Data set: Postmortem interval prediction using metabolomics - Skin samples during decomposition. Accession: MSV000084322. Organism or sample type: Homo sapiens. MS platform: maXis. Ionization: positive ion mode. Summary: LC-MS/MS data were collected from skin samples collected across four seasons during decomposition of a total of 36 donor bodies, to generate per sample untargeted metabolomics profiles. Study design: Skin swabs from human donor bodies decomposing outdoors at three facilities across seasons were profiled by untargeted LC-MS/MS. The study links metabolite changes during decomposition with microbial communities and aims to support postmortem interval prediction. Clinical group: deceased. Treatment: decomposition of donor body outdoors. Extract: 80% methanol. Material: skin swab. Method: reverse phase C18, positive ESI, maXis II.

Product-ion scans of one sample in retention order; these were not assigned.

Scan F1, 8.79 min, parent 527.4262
125.0987,0.10 | 217.1441,0.05 | 241.1951,0.07 | 245.1027,0.06 | 247.2091,0.11 | 341.2030,0.08 | 349.2337,0.07 | 369.3351,0.14 | 383.3214,0.09 | 387.3362,0.08 | 408.2878,0.06 | 415.3230,0.05 | 469.3593,0.09 | 508.4158,0.07 | 510.4197,0.06 | 511.3950,0.12 | 511.4239,0.07 | 512.4167,0.08 | 524.3922,0.07 | 525.1919,0.03 | 525.2806,0.08 | 525.4045,0.26 | 527.4295,1.00

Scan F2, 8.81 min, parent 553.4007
99.0426,0.03 | 111.0736,0.03 | 111.1099,0.05 | 117.0930,0.03 | 135.1138,0.04 | 156.1714,0.05 | 159.1308,0.03 | 183.2069,0.03 | 191.1425,0.04 | 193.1182,0.04 | 195.0336,0.03 | 202.1322,0.03 | 239.0097,0.04 | 271.2574,0.05 | 273.1199,0.03 | 278.1978,0.04 | 295.2244,0.05 | 295.2547,0.04 | 327.1634,0.03 | 346.8541,0.03 | 365.2963,0.03 | 369.2122,0.03 | 410.2957,0.04 | 411.3768,0.04 | 427.1624,0.02 | 431.3443,0.03 | 432.1602,0.03 | 493.3969,0.03 | 516.4590,0.03 | 550.6326,0.03 | 550.7709,0.04 | 551.1703,0.04 | 551.3915,0.06 | 551.4329,0.04 | 551.6308,0.04 | 553.4090,1.00

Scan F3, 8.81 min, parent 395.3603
95.0793,0.49 | 97.1008,1.00 | 111.0859,0.37 | 121.1014,0.32 | 135.1160,0.32 | 141.1157,0.59 | 151.1227,0.30 | 157.1025,0.85 | 159.1181,0.41 | 160.1217,0.28 | 173.1227,0.33 | 173.1478,0.50 | 185.1378,0.37 | 189.1620,0.44 | 195.0967,0.38 | 195.1841,0.32 | 204.1756,0.38 | 227.1727,0.28 | 227.1856,0.42 | 245.2267,0.51 | 247.2397,0.11 | 257.2142,0.40 | 257.2398,0.25 | 261.2447,0.58 | 265.2453,0.34 | 283.2442,0.48 | 303.0774,0.27 | 323.2549,0.34 | 326.3290,0.16 | 337.0814,0.22 | 337.1078,0.25 | 338.1111,0.21 | 342.2204,0.39 | 349.2292,0.31 | 393.2920,0.60 | 393.3331,0.66

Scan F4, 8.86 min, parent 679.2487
85.0697,0.14 | 88.0644,0.12 | 99.0437,0.10 | 101.0967,0.10 | 159.1172,0.11 | 211.0771,0.09 | 221.2011,0.09 | 227.2052,0.11 | 235.2169,0.11 | 267.1715,0.09 | 277.2333,0.10 | 317.2478,0.10 | 327.0798,0.13 | 327.2017,0.09 | 337.1033,0.47 | 338.0986,0.15 | 350.2250,0.10 | 365.1333,1.00 | 366.1377,0.11 | 383.1307,0.25 | 384.1740,0.12 | 439.2133,0.34 | 495.2675,0.23 | 496.2665,0.22 | 552.2844,0.14 | 607.3111,0.13 | 607.3887,0.20 | 625.4877,0.09 | 663.4553,0.79 | 664.4322,0.39 | 664.4697,0.30 | 675.4811,0.10 | 675.5292,0.13 | 677.4443,0.10 | 677.4802,0.09 | 677.5553,0.14

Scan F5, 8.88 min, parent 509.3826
91.0296,0.20 | 95.0855,0.26 | 97.0690,0.14 | 122.0755,0.19 | 180.9913,0.21 | 195.1042,0.19 | 221.1423,0.09 | 262.1362,0.18 | 283.1647,0.15 | 292.1694,0.12 | 351.1651,0.14 | 363.3593,0.10 | 365.3067,0.08 | 397.3051,0.15 | 414.2726,0.14 | 469.3492,0.05 | 470.3752,0.34 | 472.8354,0.07 | 483.8164,0.14 | 487.8100,0.10 | 491.4109,0.40 | 506.3964,0.06 | 507.3220,0.14 | 507.3951,0.56 | 509.3785,1.00

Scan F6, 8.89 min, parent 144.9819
103.9549,0.23 | 121.9655,1.00 | 122.0668,0.03 | 123.9630,0.14 | 127.0931,0.03 | 131.9572,0.17 | 144.9806,0.89

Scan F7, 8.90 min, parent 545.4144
105.0668,0.06 | 151.0730,0.13 | 161.1326,0.17 | 163.0794,0.08 | 173.0905,0.11 | 177.1370,0.20 | 182.1067,0.13 | 191.1134,0.11 | 193.1260,0.10 | 233.1811,0.09 | 242.1617,0.10 | 251.0492,0.13 | 255.0824,0.11 | 255.2308,0.04 | 259.1364,0.08 | 260.2378,0.08 | 261.1422,1.00 | 262.1147,0.10 | 263.1228,0.16 | 263.1647,0.15 | 270.9053,0.04 | 283.2919,0.11 | 285.1258,0.08 | 295.2887,0.13 | 297.2510,0.11 | 317.1848,0.08 | 324.1578,0.07 | 337.1012,0.27 | 447.3832,0.10 | 448.3034,0.11 | 508.3843,0.09 | 527.3795,0.12 | 543.3663,0.12 | 543.4420,0.05 | 543.4761,0.11 | 545.4138,0.86

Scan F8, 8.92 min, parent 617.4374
109.0747,0.11 | 171.0993,0.05 | 186.1165,0.11 | 208.0446,0.05 | 253.1069,0.04 | 261.1675,0.06 | 265.2065,0.08 | 267.1169,0.04 | 277.1860,0.09 | 282.8922,0.04 | 283.2472,0.08 | 293.1624,0.07 | 307.1836,0.05 | 315.1561,0.13 | 318.3102,0.06 | 333.1436,0.11 | 333.1710,0.15 | 339.1962,0.07 | 355.2619,0.10 | 382.3317,0.07 | 395.3728,0.12 | 405.8573,0.05 | 411.3549,0.04 | 417.3002,0.08 | 441.3514,0.06 | 533.3804,0.07 | 569.4726,0.06 | 578.4650,0.05 | 599.2980,0.04 | 601.4023,0.07 | 603.5193,0.10 | 614.6841,0.05 | 615.2949,0.07 | 615.4412,0.09 | 615.5927,0.05 | 617.4461,1.00

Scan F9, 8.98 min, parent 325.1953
140.8208,0.83 | 177.1577,0.55 | 201.1205,0.80 | 250.1055,0.56 | 254.8844,0.42 | 261.9004,1.00 | 269.1511,0.81 | 269.2272,0.66 | 270.1241,0.67 | 323.3094,0.72

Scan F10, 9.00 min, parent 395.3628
107.0853,0.21 | 110.1086,0.29 | 111.1065,0.17 | 119.0930,0.13 | 122.1118,0.24 | 131.0480,0.20 | 133.0892,0.20 | 143.0855,0.30 | 161.1311,0.27 | 177.1578,0.15 | 185.1328,0.25 | 195.1116,0.21 | 199.1392,0.20 | 211.1979,0.33 | 214.1678,0.11 | 227.1757,0.18 | 241.2071,0.23 | 255.2110,0.21 | 256.2238,0.39 | 268.1907,0.23 | 275.1645,0.21 | 289.2924,0.18 | 315.2971,0.13 | 322.2484,0.15 | 323.2480,0.16 | 337.1028,0.47 | 338.0996,0.31 | 352.3572,0.15 | 353.3599,0.13 | 357.1840,0.14 | 375.2475,0.17 | 377.3253,0.15 | 379.3525,0.31 | 393.1514,0.20 | 393.3165,0.14 | 395.3621,1.00

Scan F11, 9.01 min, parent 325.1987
247.2391,0.10 | 307.2729,0.08 | 323.1064,0.05 | 323.1905,0.16 | 325.2032,1.00

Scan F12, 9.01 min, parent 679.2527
100.1252,0.09 | 140.0739,0.06 | 142.0778,0.07 | 143.0949,0.07 | 190.1332,0.07 | 191.1444,0.07 | 203.1944,0.06 | 217.1269,0.08 | 235.2447,0.08 | 237.1325,0.08 | 249.0551,0.07 | 281.1069,0.06 | 290.1725,0.07 | 299.2485,0.07 | 307.1555,0.06 | 307.1863,0.09 | 310.2992,0.06 | 329.0716,0.07 | 337.0829,0.26 | 338.0515,0.06 | 338.1093,0.15 | 365.0927,0.20 | 365.1317,1.00 | 366.1388,0.32 | 389.2206,0.06 | 393.2307,0.10 | 439.0442,0.08 | 483.9007,0.06 | 560.3823,0.06 | 663.4070,0.06 | 664.4302,0.07 | 676.4991,0.08 | 677.4377,0.09 | 677.4870,0.07 | 677.5264,0.12 | 677.5771,0.09

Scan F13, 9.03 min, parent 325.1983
121.0653,0.86 | 149.9622,0.48 | 177.0850,0.33 | 267.1453,1.00 | 268.1331,0.35 | 305.1710,0.15 | 323.2540,0.25

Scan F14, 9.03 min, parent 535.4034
179.1523,0.06 | 185.1414,0.10 | 199.1451,0.07 | 215.1038,0.05 | 217.7562,0.05 | 221.1086,0.07 | 225.1152,0.06 | 247.7998,0.06 | 249.1565,0.08 | 251.0539,0.05 | 275.1039,0.05 | 282.2341,0.07 | 282.2799,0.03 | 299.3103,0.05 | 325.1988,0.08 | 329.0911,0.06 | 335.2432,0.05 | 337.1243,0.07 | 338.1132,0.09 | 355.2503,0.05 | 355.2878,0.07 | 356.2755,0.07 | 365.2247,0.07 | 377.2645,0.06 | 378.2739,0.07 | 433.3578,0.05 | 464.4026,0.06 | 516.5015,0.04 | 518.4423,0.05 | 519.3645,0.06 | 523.2882,0.07 | 532.4197,0.12 | 533.3505,0.06 | 533.3885,0.16 | 533.4092,0.16 | 535.3986,1.00

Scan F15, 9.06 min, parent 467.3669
124.0898,0.12 | 149.1326,0.12 | 155.1068,0.11 | 190.0706,0.19 | 195.1426,0.08 | 217.1976,0.12 | 365.2769,0.11 | 393.3366,0.09 | 394.3556,0.09 | 409.3770,0.13 | 412.0906,0.07 | 419.3029,0.16 | 424.4151,0.07 | 429.0048,0.06 | 450.6819,0.02 | 451.2854,0.06 | 464.3906,0.11 | 465.1999,0.05 | 465.3481,0.13 | 465.4105,0.08 | 465.8427,0.08 | 467.3600,1.00

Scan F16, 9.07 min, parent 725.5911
159.1087,0.04 | 160.0715,0.04 | 161.0665,0.05 | 161.0987,0.04 | 169.1269,0.04 | 175.1366,0.04 | 197.1184,0.06 | 236.9510,0.04 | 249.1382,0.05 | 259.2357,0.04 | 262.2713,0.04 | 265.1418,0.04 | 267.1889,0.05 | 283.2124,0.04 | 284.2773,0.04 | 309.2723,0.07 | 312.0842,0.04 | 325.3123,0.04 | 337.0885,0.06 | 338.0996,0.04 | 361.1824,0.04 | 397.3004,0.05 | 397.3652,0.04 | 411.3461,0.04 | 412.3035,0.06 | 439.2039,0.06 | 441.1964,0.05 | 551.3149,0.04 | 564.3703,0.05 | 578.5594,0.05 | 706.4908,0.04 | 722.5640,0.06 | 723.4890,0.05 | 723.5203,0.05 | 723.5684,0.08 | 725.5869,1.00

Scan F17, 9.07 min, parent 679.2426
97.0669,0.08 | 101.0618,0.06 | 115.0759,0.12 | 133.0920,0.07 | 175.1365,0.06 | 183.1078,0.07 | 201.1555,0.08 | 239.1492,0.07 | 243.1013,0.06 | 249.1502,0.06 | 252.0190,0.05 | 267.1334,0.08 | 283.2759,0.07 | 337.0507,0.13 | 337.1014,0.57 | 338.0887,0.19 | 339.1028,0.06 | 341.3023,0.06 | 365.0368,0.07 | 365.1385,1.00 | 365.2765,0.06 | 366.1218,0.23 | 366.1565,0.10 | 369.3387,0.05 | 373.3454,0.06 | 378.2616,0.07 | 443.3682,0.07 | 608.4143,0.05 | 635.4609,0.05 | 664.4218,0.06 | 676.4138,0.06 | 676.4601,0.08 | 677.4570,0.25 | 677.5034,0.14 | 677.5667,0.10 | 677.6138,0.06

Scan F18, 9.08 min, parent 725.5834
117.0922,0.02 | 140.0674,0.02 | 171.0594,0.02 | 191.1698,0.03 | 262.2599,0.02 | 283.2428,0.02 | 283.2643,0.05 | 284.2457,0.02 | 284.2841,0.03 | 285.2321,0.03 | 304.1212,0.03 | 308.1533,0.02 | 309.2697,0.03 | 337.0709,0.03 | 337.0976,0.03 | 338.1091,0.03 | 397.3032,0.03 | 399.2514,0.02 | 399.3116,0.02 | 411.3610,0.06 | 412.3574,0.03 | 461.3665,0.02 | 491.3492,0.02 | 605.4440,0.03 | 615.2906,0.03 | 663.4056,0.03 | 685.4492,0.03 | 709.5319,0.02 | 722.5002,0.04 | 722.5815,0.04 | 722.6462,0.05 | 723.4748,0.03 | 723.5211,0.03 | 723.5634,0.09 | 723.6375,0.03 | 725.5850,1.00

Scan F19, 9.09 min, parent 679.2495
117.0911,0.08 | 183.1040,0.12 | 187.1006,0.12 | 215.1035,0.06 | 223.1214,0.12 | 239.2293,0.08 | 249.1033,0.07 | 269.2043,0.09 | 277.0639,0.09 | 283.2432,0.12 | 294.0943,0.10 | 297.1364,0.06 | 317.2398,0.07 | 325.0555,0.12 | 330.1917,0.06 | 333.1358,0.08 | 337.1078,0.68 | 338.1028,0.33 | 347.2972,0.07 | 362.2177,0.08 | 365.1324,1.00 | 366.0576,0.13 | 366.1378,0.32 | 367.1045,0.07 | 379.2470,0.08 | 407.3541,0.08 | 423.3615,0.06 | 509.3434,0.07 | 523.4585,0.07 | 567.4156,0.06 | 645.5219,0.06 | 675.5533,0.08 | 676.4488,0.06 | 677.4415,0.08 | 677.4992,0.33 | 677.6409,0.10

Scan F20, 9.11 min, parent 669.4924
86.1000,0.07 | 151.1076,0.04 | 167.0631,0.04 | 174.1397,0.05 | 187.1327,0.04 | 189.0233,0.03 | 197.1543,0.03 | 243.1110,0.06 | 247.1321,0.05 | 249.0795,0.05 | 255.1034,0.05 | 279.2069,0.04 | 293.2097,0.04 | 301.2002,0.06 | 309.2618,0.06 | 311.2963,0.05 | 325.1924,0.05 | 329.2230,0.06 | 331.1740,0.07 | 359.2489,0.04 | 365.0064,0.06 | 366.1273,0.03 | 397.3112,0.04 | 397.3777,0.07 | 411.3615,0.07 | 415.2738,0.06 | 425.3435,0.05 | 499.3370,0.03 | 505.3861,0.04 | 552.4951,0.03 | 632.4891,0.05 | 648.5146,0.04 | 666.5214,0.06 | 667.4807,0.06 | 667.5428,0.26 | 669.4830,1.00

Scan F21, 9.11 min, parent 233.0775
214.0550,0.17 | 233.0784,1.00

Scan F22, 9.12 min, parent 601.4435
127.0672,0.09 | 129.0593,0.07 | 157.0867,0.07 | 174.1131,0.07 | 188.1288,0.07 | 193.1270,0.08 | 197.1211,0.07 | 205.1954,0.10 | 227.1676,0.07 | 228.2132,0.06 | 255.2140,0.06 | 257.1767,0.07 | 283.2323,0.06 | 283.2620,0.17 | 317.1619,1.00 | 317.1769,0.93 | 318.1755,0.30 | 319.1833,0.13 | 331.1796,0.07 | 335.1729,0.06 | 337.2385,0.06 | 365.1243,0.24 | 366.1292,0.07 | 397.3949,0.11 | 411.3682,0.10 | 412.3386,0.07 | 413.3819,0.07 | 413.4058,0.07 | 423.3063,0.07 | 441.3289,0.06 | 532.6147,0.07 | 568.3759,0.07 | 598.4324,0.10 | 599.3416,0.09 | 599.4222,0.14 | 599.4578,0.11

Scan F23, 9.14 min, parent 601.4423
127.1138,0.02 | 133.0838,0.02 | 227.1525,0.02 | 227.1981,0.20 | 243.2292,0.02 | 255.2236,0.02 | 283.2607,0.02 | 317.1715,0.14 | 318.1277,0.02 | 318.1772,0.03 | 319.1900,0.04 | 397.3452,0.03 | 411.3617,1.00 | 412.2707,0.05 | 412.3589,0.37 | 413.3054,0.03 | 413.3571,0.08 | 567.4493,0.04 | 598.4686,0.03 | 599.3764,0.03 | 599.4097,0.03 | 599.4341,0.03 | 599.4806,0.03 | 599.5200,0.02 | 601.4466,0.24

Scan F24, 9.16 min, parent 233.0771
175.0883,0.14 | 205.1268,0.10 | 233.0791,1.00

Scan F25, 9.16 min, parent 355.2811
159.1097,0.11 | 177.1597,0.19 | 222.0593,0.14 | 228.1471,0.31 | 293.2026,0.16 | 310.2874,0.06 | 315.1754,0.07 | 337.1781,0.16 | 353.2128,0.16 | 353.2573,0.07 | 355.2787,1.00

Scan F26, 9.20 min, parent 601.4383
88.0368,0.05 | 117.0596,0.05 | 198.1043,0.04 | 213.0740,0.05 | 232.1458,0.05 | 259.0858,0.06 | 273.2615,0.06 | 276.2955,0.05 | 279.1910,0.05 | 279.2447,0.06 | 280.1844,0.05 | 293.1889,0.05 | 309.2166,0.05 | 315.1056,0.06 | 315.1570,0.06 | 317.1128,0.08 | 317.1750,1.00 | 318.1729,0.25 | 319.1565,0.07 | 319.1874,0.08 | 332.1236,0.08 | 359.2243,0.04 | 365.1291,0.09 | 370.3366,0.05 | 397.3796,0.06 | 398.3806,0.07 | 411.3616,0.79 | 412.3620,0.38 | 546.4134,0.04 | 598.4059,0.05 | 598.4764,0.06 | 599.3766,0.06 | 599.4321,0.12 | 599.5049,0.08 | 599.6398,0.06 | 601.4465,0.71

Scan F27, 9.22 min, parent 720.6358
153.0834,0.03 | 159.1158,0.02 | 177.0986,0.03 | 186.1185,0.02 | 187.1552,0.02 | 195.1116,0.03 | 200.1144,0.03 | 251.1647,0.03 | 283.2611,1.00 | 284.2661,0.16 | 285.2720,0.02 | 391.2243,0.02 | 402.2109,0.02 | 425.3303,0.02 | 428.2517,0.02 | 434.2151,0.02 | 436.3980,0.02 | 447.2722,0.03 | 522.4022,0.02 | 621.3889,0.02 | 703.5787,0.02 | 704.6037,0.02 | 717.4604,0.03 | 718.4811,0.03 | 718.5836,0.06 | 720.6320,0.30

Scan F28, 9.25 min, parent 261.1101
260.1770,0.07 | 261.0630,0.20 | 261.1133,1.00

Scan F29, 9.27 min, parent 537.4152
127.1114,0.02 | 175.0161,0.03 | 175.1463,0.04 | 177.1258,0.02 | 200.8700,0.02 | 211.1171,0.02 | 211.2503,0.02 | 223.1246,0.02 | 239.1320,0.03 | 257.1505,0.03 | 263.2562,0.03 | 279.2381,0.02 | 283.2682,0.04 | 357.2834,0.02 | 411.0604,0.02 | 426.7578,0.04 | 532.5573,0.01 | 535.3365,0.02 | 535.4110,0.04 | 535.4526,0.04 | 535.4899,0.02 | 537.4160,1.00

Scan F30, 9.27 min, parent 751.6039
123.0617,0.02 | 159.1090,0.02 | 177.9645,0.03 | 205.1996,0.02 | 213.0913,0.02 | 213.1400,0.02 | 227.1901,0.02 | 233.1838,0.02 | 253.2709,0.02 | 262.2408,0.03 | 271.1774,0.02 | 283.2517,0.02 | 295.2216,0.02 | 309.2809,0.04 | 310.2816,0.02 | 313.1961,0.02 | 315.2405,0.02 | 319.2296,0.03 | 325.2092,0.02 | 327.1444,0.02 | 337.2403,0.02 | 412.3621,0.02 | 443.2351,0.02 | 456.3453,0.03 | 479.3422,0.02 | 543.5450,0.02 | 583.4072,0.02 | 596.4937,0.02 | 653.3029,0.02 | 747.6024,0.02 | 747.6525,0.02 | 748.5363,0.02 | 749.5325,0.03 | 749.5864,0.02 | 749.6771,0.02 | 751.6035,1.00

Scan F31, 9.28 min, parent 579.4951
93.0632,0.08 | 115.0774,0.08 | 159.1206,0.11 | 162.1210,0.07 | 170.9958,0.08 | 185.1572,0.15 | 186.1227,0.19 | 214.1321,0.13 | 227.1791,0.14 | 233.1877,0.14 | 239.0735,0.06 | 251.1781,0.08 | 262.0969,0.11 | 290.2579,0.10 | 293.2027,0.09 | 297.2109,0.12 | 308.1764,0.08 | 313.2783,0.11 | 315.8866,0.10 | 320.2395,0.06 | 357.7694,0.07 | 365.1362,0.06 | 389.0793,0.08 | 389.2589,0.08 | 447.2774,0.14 | 447.3044,0.14 | 505.3160,0.07 | 506.3069,0.06 | 515.6920,0.09 | 517.2831,0.05 | 559.5088,0.07 | 563.5160,0.07 | 576.4912,0.08 | 577.3661,0.12 | 577.5295,0.07 | 579.4872,1.00

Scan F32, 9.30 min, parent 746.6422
108.0863,0.04 | 117.0926,0.04 | 172.0570,0.05 | 175.1187,0.04 | 189.0954,0.04 | 252.2685,0.05 | 264.2321,0.05 | 264.2605,0.11 | 265.1845,0.04 | 265.2533,0.05 | 282.2729,0.05 | 283.2588,0.10 | 309.2745,1.00 | 310.2796,0.30 | 328.2210,0.04 | 335.2149,0.04 | 337.2391,0.04 | 340.2841,0.06 | 348.2321,0.04 | 371.3142,0.04 | 381.0570,0.05 | 416.2043,0.04 | 429.3672,0.07 | 449.3184,0.05 | 465.3775,0.05 | 471.3021,0.04 | 546.5195,0.04 | 547.3922,0.05 | 548.5121,0.04 | 726.5480,0.07 | 727.6031,0.05 | 743.4547,0.05 | 743.5576,0.06 | 744.5392,0.06 | 744.5916,0.08 | 746.6501,0.50

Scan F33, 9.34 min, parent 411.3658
97.0915,0.12 | 103.0250,0.04 | 111.1206,0.10 | 125.1508,0.03 | 177.1291,0.07 | 182.1006,0.10 | 201.1273,0.19 | 203.1562,0.03 | 219.2041,0.09 | 253.1964,0.16 | 255.1677,0.10 | 256.0630,0.08 | 277.2968,0.12 | 309.2473,0.04 | 375.4311,0.16 | 409.3601,0.08 | 411.3706,1.00

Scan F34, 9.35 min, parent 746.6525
117.0886,0.04 | 127.1517,0.06 | 160.1188,0.06 | 175.1321,0.04 | 184.0467,0.04 | 184.0641,0.05 | 185.0916,0.05 | 204.1814,0.04 | 205.1922,0.04 | 253.2245,0.04 | 275.1678,0.04 | 293.1797,0.05 | 301.2815,0.04 | 307.1985,0.04 | 309.2155,0.07 | 309.2786,1.00 | 310.2692,0.29 | 311.2611,0.04 | 312.2464,0.05 | 335.2014,0.04 | 365.1194,0.04 | 397.3973,0.06 | 401.2186,0.04 | 412.3622,0.04 | 428.3193,0.04 | 460.2528,0.05 | 503.3230,0.04 | 541.3685,0.05 | 577.1006,0.06 | 725.5404,0.04 | 731.5665,0.05 | 743.5416,0.08 | 743.5867,0.16 | 743.6923,0.07 | 744.4315,0.05 | 746.6563,0.43

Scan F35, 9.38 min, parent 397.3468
80.0732,0.40 | 81.0542,0.34 | 85.0986,0.38 | 98.1059,0.58 | 109.0633,0.42 | 135.1172,0.40 | 149.1340,0.58 | 151.0739,0.66 | 159.1214,0.72 | 163.0868,0.35 | 163.1446,0.36 | 173.1312,0.51 | 175.1090,0.52 | 177.1631,0.26 | 181.8694,0.29 | 190.1635,0.24 | 201.1651,0.43 | 240.1862,0.28 | 253.1911,0.36 | 256.2099,0.44 | 261.2574,0.38 | 262.2286,0.30 | 278.9756,0.44 | 302.2885,0.43 | 317.3000,0.32 | 337.0408,0.53 | 337.0826,0.30 | 339.2851,0.33 | 349.1711,0.28 | 355.3667,0.31 | 395.3120,0.29 | 395.3482,0.52 | 395.3806,1.00

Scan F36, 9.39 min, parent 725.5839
87.0456,0.03 | 101.0928,0.02 | 231.1630,0.03 | 233.1353,0.04 | 233.1651,0.03 | 255.9129,0.04 | 263.1176,0.03 | 276.2369,0.03 | 291.2171,0.03 | 297.2420,0.03 | 305.2191,0.03 | 309.2419,0.03 | 309.2840,0.08 | 319.1945,0.03 | 343.2061,0.03 | 345.2383,0.03 | 389.2425,0.03 | 389.2716,0.05 | 415.2271,0.02 | 422.2790,0.02 | 445.3319,0.03 | 467.2751,0.04 | 469.2681,0.03 | 505.3274,0.04 | 512.2936,0.03 | 536.5177,0.03 | 563.3894,0.04 | 583.3961,0.04 | 681.5014,0.03 | 685.4366,0.07 | 708.6026,0.03 | 722.6393,0.05 | 723.4276,0.03 | 723.4911,0.04 | 723.5696,0.32 | 725.5864,1.00

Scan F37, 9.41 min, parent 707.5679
100.0865,0.03 | 151.1334,0.02 | 157.1028,0.03 | 175.1327,0.05 | 201.1127,0.03 | 225.2105,0.03 | 227.1270,0.04 | 227.2034,0.08 | 228.1457,0.03 | 233.1682,0.07 | 234.1534,0.03 | 261.2589,0.02 | 284.2476,0.04 | 309.2753,0.03 | 310.2983,0.03 | 311.2909,0.03 | 329.1890,0.03 | 363.3518,0.03 | 364.2215,0.02 | 365.0909,0.10 | 365.1375,0.26 | 366.1326,0.08 | 380.2440,0.02 | 405.2718,0.03 | 437.0170,0.03 | 447.2692,0.02 | 447.2991,0.04 | 621.3662,0.03 | 690.6163,0.03 | 693.9250,0.03 | 704.4527,0.03 | 704.5161,0.04 | 704.6307,0.03 | 705.4700,0.03 | 705.5280,0.03 | 707.5782,1.00

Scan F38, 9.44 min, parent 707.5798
117.0909,0.04 | 157.1181,0.03 | 159.1098,0.02 | 175.1331,0.03 | 206.1397,0.02 | 213.1454,0.02 | 227.1839,0.06 | 227.2036,0.05 | 228.2034,0.02 | 229.1974,0.02 | 233.1706,0.04 | 273.6980,0.02 | 275.1098,0.02 | 279.1564,0.02 | 283.2609,0.02 | 289.1725,0.02 | 294.2412,0.02 | 309.2405,0.02 | 309.2809,0.03 | 310.2746,0.02 | 311.2894,0.02 | 337.1060,0.02 | 345.2194,0.02 | 349.2666,0.02 | 365.0724,0.02 | 365.1347,0.18 | 366.1399,0.06 | 367.1205,0.02 | 367.1552,0.02 | 425.3226,0.02 | 621.3921,0.02 | 690.5707,0.02 | 704.6288,0.02 | 705.4564,0.02 | 705.5486,0.02 | 707.5793,1.00

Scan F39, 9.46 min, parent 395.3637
121.1000,0.11 | 136.0779,0.19 | 145.0938,0.14 | 159.1269,0.10 | 173.1152,0.09 | 173.1393,0.13 | 179.1317,0.14 | 179.1669,0.11 | 183.1093,0.08 | 185.1337,0.16 | 187.1420,0.07 | 191.1857,0.09 | 192.1052,0.11 | 195.0753,0.09 | 199.1429,0.16 | 201.1116,0.07 | 220.2008,0.11 | 227.1747,0.13 | 233.2165,0.09 | 255.2171,0.08 | 261.2644,0.08 | 281.1082,0.13 | 295.2464,0.12 | 326.1905,0.10 | 337.1089,0.16 | 338.1030,0.09 | 339.1088,0.11 | 343.2574,0.03 | 346.9361,0.05 | 353.1387,0.08 | 377.3222,0.05 | 379.3318,0.09 | 393.2415,0.09 | 393.2984,0.10 | 393.3512,0.15 | 395.3614,1.00

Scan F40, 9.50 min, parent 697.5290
109.0998,0.34 | 135.0759,0.64 | 163.0701,0.48 | 176.1477,0.48 | 227.1850,0.65 | 228.2032,0.32 | 237.0821,0.56 | 253.1433,0.37 | 255.2039,0.36 | 255.2331,0.77 | 259.1216,0.40 | 259.2342,0.53 | 262.2288,0.43 | 265.2668,0.45 | 282.2455,0.38 | 288.1603,0.39 | 293.2216,0.50 | 309.2732,0.70 | 340.2761,0.41 | 365.1268,0.65 | 380.3094,0.34 | 387.2320,0.63 | 397.2791,0.51 | 417.2065,0.43 | 424.2592,0.33 | 469.2333,0.48 | 471.3243,0.39 | 497.3471,0.43 | 593.2297,0.43 | 641.5785,0.46 | 662.6295,0.48 | 681.6302,0.47 | 682.5718,0.44 | 694.5748,0.55 | 694.6290,1.00 | 695.5648,0.58
